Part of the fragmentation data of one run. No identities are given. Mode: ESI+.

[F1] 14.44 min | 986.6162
          mz           RA
-------------------------
      86.097          172
     125.000          100
     184.073          999
     596.559           24
     792.589          264
     793.592           62

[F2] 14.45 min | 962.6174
          mz           RA
-------------------------
      86.097          163
     125.000          103
     184.073          999
     185.077           24
     768.589          255
     769.593           44

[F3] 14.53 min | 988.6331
          mz           RA
-------------------------
      86.097          175
     104.107           20
     125.000           95
     184.073          999
     794.604          280
     795.608           50

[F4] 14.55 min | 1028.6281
          mz           RA
-------------------------
      86.097          182
     125.000          116
     184.073          999
     834.599          305
     835.602           59

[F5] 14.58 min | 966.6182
          mz           RA
-------------------------
      86.097          165
     125.000           87
     184.073          999
     185.077           27
     772.583          261
     773.588           47

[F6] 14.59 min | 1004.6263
          mz           RA
-------------------------
      86.097          154
      92.022           30
     116.968           23
     125.000           91
     184.073          999
     185.077           24
     195.036           29
     810.599          289
     811.603           60

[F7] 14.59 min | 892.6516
          mz           RA
-------------------------
      71.073           22
      86.097          169
     125.000           97
     184.073          999
     834.599          203
     835.594           37

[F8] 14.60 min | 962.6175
          mz           RA
-------------------------
      86.097          166
     125.000          103
     184.073          999
     185.076           23
     768.589          268
     769.593           38

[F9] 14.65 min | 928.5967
          mz           RA
-------------------------
      86.097          155
     125.000           82
     184.073          999
     185.077           21
     734.568          232
     735.570           34

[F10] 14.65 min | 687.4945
          mz           RA
-------------------------
      81.070           34
      86.097          134
      92.023          150
     109.101           34
     125.000           82
     184.073          476
     185.077           82
     264.268           35
     494.565          999
     687.490          559

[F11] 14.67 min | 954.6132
          mz           RA
-------------------------
      86.097          149
     125.000           90
     184.073          999
     760.584          244
     761.587           42

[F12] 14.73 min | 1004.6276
          mz           RA
-------------------------
      86.097          181
     125.000          102
     184.073          999
     185.076           20
     810.599          304
     811.603           61

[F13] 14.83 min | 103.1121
          mz           RA
-------------------------
      53.003          355
      53.998           27
      58.066           62
      59.050           92
      60.045          165
      60.053           89
      61.029          999
      67.990           38
      74.097           94
      92.023          105

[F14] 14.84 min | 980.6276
          mz           RA
-------------------------
      86.097          161
     125.000           95
     184.073          999
     786.599          282
     787.602           51

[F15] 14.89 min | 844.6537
          mz           RA
-------------------------
      60.082           29
      86.097          161
      92.022           21
     125.000           92
     184.073          999
     185.076           25
     786.600          135
     787.600           22

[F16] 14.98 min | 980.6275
          mz           RA
-------------------------
      86.097          160
     125.000           94
     184.073          999
     786.599          280
     787.603           54

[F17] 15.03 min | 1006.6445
          mz           RA
-------------------------
      86.097          164
     125.000           95
     184.073          999
     185.076           20
     812.615          315
     813.616           58

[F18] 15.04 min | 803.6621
          mz           RA
-------------------------
      60.082           37
      86.097          168
     125.000          100
     184.073          999
     185.077           57
     385.273           34
     520.340           35
     803.661           22

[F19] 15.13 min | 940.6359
          mz           RA
-------------------------
      86.097          149
     125.000           86
     184.073          999
     746.605          240
     747.608           44

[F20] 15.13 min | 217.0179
          mz           RA
-------------------------
      74.097           94
      92.019          147
      92.024          246
      98.097           87
     116.968          220
     130.032          212
     134.979           63
     156.139           96
     173.080           86
     217.017          999

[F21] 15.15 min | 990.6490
          mz           RA
-------------------------
      86.097          167
     125.000          100
     184.073          999
     796.620          278
     797.624           64

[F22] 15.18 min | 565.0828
          mz           RA
-------------------------
      89.060           36
     116.968          648
     118.984           37
     184.856           33
     195.036          999
     268.949           77
     310.996           64
     329.007           85
     371.054          718
     372.057           39

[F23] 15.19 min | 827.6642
          mz           RA
-------------------------
      60.082           35
      86.097          166
     116.968          226
     125.000          104
     184.073          999
     185.077           35
     195.036          282
     196.040           23
     198.089           29
     827.657           51

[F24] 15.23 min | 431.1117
          mz           RA
-------------------------
      92.020           27
     116.968          993
     134.978           90
     165.091           59
     195.036          999
     237.083          868
     238.086           36

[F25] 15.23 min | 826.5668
          mz           RA
-------------------------
      60.082           62
      86.097          292
     116.968          363
     125.000          111
     139.015          103
     184.073          999
     185.077           78
     195.036          483
     198.089          430
     632.537           54

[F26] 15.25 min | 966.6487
          mz           RA
-------------------------
      86.097          146
     125.000           78
     184.073          999
     185.077           22
     195.036           24
     772.620          251
     773.624           42

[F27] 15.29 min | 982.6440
          mz           RA
-------------------------
      86.097          160
     125.000           93
     184.073          999
     185.077           21
     788.615          265
     789.618           51

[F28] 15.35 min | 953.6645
          mz           RA
-------------------------
      86.097          144
     125.000           88
     184.073          999
     759.637          160
     760.641           31

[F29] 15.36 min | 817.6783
          mz           RA
-------------------------
      60.081           39
      86.097          184
      87.100           22
     125.000          109
     184.073          999
     185.077          143
     186.077           72

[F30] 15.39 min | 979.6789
          mz           RA
-------------------------
      86.097          136
     125.000           94
     184.073          999
     785.652          171
     786.659           32

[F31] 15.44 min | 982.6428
          mz           RA
-------------------------
      86.097          156
     125.000           94
     184.073          999
     185.077           86
     186.078           28
     787.662           36
     788.615          212
     789.618           36

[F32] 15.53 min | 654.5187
          mz           RA
-------------------------
     242.247           31
     280.263           60
     298.273           46
     316.285           20
     320.255          116
     392.312           18
     596.561           29
     618.542          540
     619.546           91
     654.519          999

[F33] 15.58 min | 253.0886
          mz           RA
-------------------------
      59.061          999
     108.927          777
     116.968          651
     126.937          157
     132.963          226
     150.956           87
     168.984          531
     193.003           80
     195.036          485
     211.031           75

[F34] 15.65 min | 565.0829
          mz           RA
-------------------------
     116.968          650
     118.984           43
     184.856           33
     195.036          999
     268.949           64
     282.279           34
     310.996           59
     329.007           99
     371.054          694
     372.059           33

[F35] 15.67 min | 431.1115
          mz           RA
-------------------------
      92.019           42
      92.025           30
     116.968          999
     134.978           71
     152.989           38
     195.036          943
     237.083          826

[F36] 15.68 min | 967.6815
          mz           RA
-------------------------
      86.097          142
     125.000           80
     184.073          999
     773.652          155
     774.651           38

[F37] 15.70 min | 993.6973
          mz           RA
-------------------------
      86.097          153
     125.000           88
     184.073          999
     799.667          173
     800.669           34

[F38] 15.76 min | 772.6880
          mz           RA
-------------------------
      86.097           53
     116.968          112
     125.000           28
     184.073          336
     195.036          129
     237.082          120
     284.331           45
     536.612          999
     537.615          145

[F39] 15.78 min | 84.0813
          mz           RA
-------------------------
      53.003          424
      55.055          999
      73.879           50
      84.081          391

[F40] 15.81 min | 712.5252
          mz           RA
-------------------------
      95.086           16
     152.032           24
     360.251           20
     378.261           64
     420.308           15
     450.319           25
     658.537           29
     676.548          340
     677.552           54
     712.524          999

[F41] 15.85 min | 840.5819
          mz           RA
-------------------------
      86.097           74
     116.968          715
     125.000           33
     134.979           27
     184.073          342
     185.076           23
     195.036          999
     196.040           24
     198.089           23
     646.552           31

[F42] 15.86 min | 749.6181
          mz           RA
-------------------------
      59.061          902
      60.082          691
      86.097          167
      92.021           75
     125.000          115
     184.073          999
     185.077           70
     392.258           99
     749.616           61

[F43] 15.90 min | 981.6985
          mz           RA
-------------------------
      86.097          139
     125.000           94
     184.073          999
     787.668          167
     788.669           31

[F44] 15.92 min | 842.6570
          mz           RA
-------------------------
      60.082           28
      86.097          198
     116.968          158
     125.000          113
     184.073          999
     185.077          135
     186.078           54
     195.036          238
     196.040           26
     842.662           60

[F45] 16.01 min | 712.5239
          mz           RA
-------------------------
      92.023           15
     152.031           13
     356.279           14
     378.261           70
     395.256           14
     396.261           11
     450.317           13
     676.547          556
     677.550           85
     712.524          999

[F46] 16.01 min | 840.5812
          mz           RA
-------------------------
      74.061           45
      86.097          129
     116.968          846
     125.000           79
     184.073          790
     195.036          999
     316.240           38
     348.266           46
     646.552          285
     647.554           47

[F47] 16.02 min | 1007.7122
          mz           RA
-------------------------
      86.097          156
     125.000           94
     184.073          999
     813.682          190
     814.688           40

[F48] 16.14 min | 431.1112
          mz           RA
-------------------------
      92.023           52
     116.968          999
     134.978           77
     152.989           37
     165.091           44
     195.036          891
     196.039           30
     237.083          677

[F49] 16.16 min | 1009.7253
          mz           RA
-------------------------
      86.097          163
      98.985           24
     125.000          105
     184.073          999
     185.076           62
     814.680           34
     815.698          167
     816.698           25

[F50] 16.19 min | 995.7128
          mz           RA
-------------------------
      86.097          148
     125.000           93
     184.073          999
     801.683          168
     802.687           35

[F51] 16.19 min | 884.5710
          mz           RA
-------------------------
      86.097           23
      92.023           27
     116.968          690
     134.978           22
     152.989           21
     184.073          113
     195.036          999
     196.040           27

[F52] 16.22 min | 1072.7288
          mz           RA
-------------------------
      86.097          170
     125.000          107
     184.073          999
     306.279          185
     307.283           33
     651.536           47
     652.539           25
     878.698          345
     879.701           63

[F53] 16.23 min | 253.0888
          mz           RA
-------------------------
      59.061          999
      92.019           59
     108.927          761
     116.968          588
     126.937          144
     132.963          191
     150.956           55
     168.984          534
     195.036          489
     211.031           72

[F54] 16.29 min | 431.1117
          mz           RA
-------------------------
      92.019           31
     116.968          961
     134.979           64
     152.989           48
     165.091           39
     195.036          999
     237.083          758
     238.087           27

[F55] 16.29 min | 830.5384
          mz           RA
-------------------------
      60.045           90
      86.097          217
     125.000          103
     184.073          999
     185.077          148
     198.089          231
     217.018          175
     282.278           49
     650.645           56
     668.654          123

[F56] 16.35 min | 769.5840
          mz           RA
-------------------------
      70.066           33
      82.066           25
      84.081           42
      86.097           43
     128.071          999
     141.066          102
     184.073          166
     471.298          575
     472.302           53
     489.309          127

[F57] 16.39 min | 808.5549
          mz           RA
-------------------------
     116.968          764
     134.978           30
     152.989           21
     195.036          999
     280.263           26
     316.240          123
     334.250           61
     614.526          217
     615.528           35

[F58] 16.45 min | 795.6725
          mz           RA
-------------------------
      60.081           44
      86.097          244
     104.107           42
     125.000          124
     184.073          999
     185.077           21
     264.268           84
     612.604           26
     795.674          180

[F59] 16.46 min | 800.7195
          mz           RA
-------------------------
      57.071           20
      86.097           62
     116.968          145
     125.000           42
     184.073          398
     195.036          157
     237.083          122
     564.643          999
     565.647          163

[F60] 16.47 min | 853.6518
          mz           RA
-------------------------
      60.082           36
      71.074           25
      86.097          354
     125.000           90
     162.955          168
     184.073          999
     185.077           31
     794.584           99
     853.656          289

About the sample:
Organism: Homo sapiens
Acquired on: Q-Exactive MS
Study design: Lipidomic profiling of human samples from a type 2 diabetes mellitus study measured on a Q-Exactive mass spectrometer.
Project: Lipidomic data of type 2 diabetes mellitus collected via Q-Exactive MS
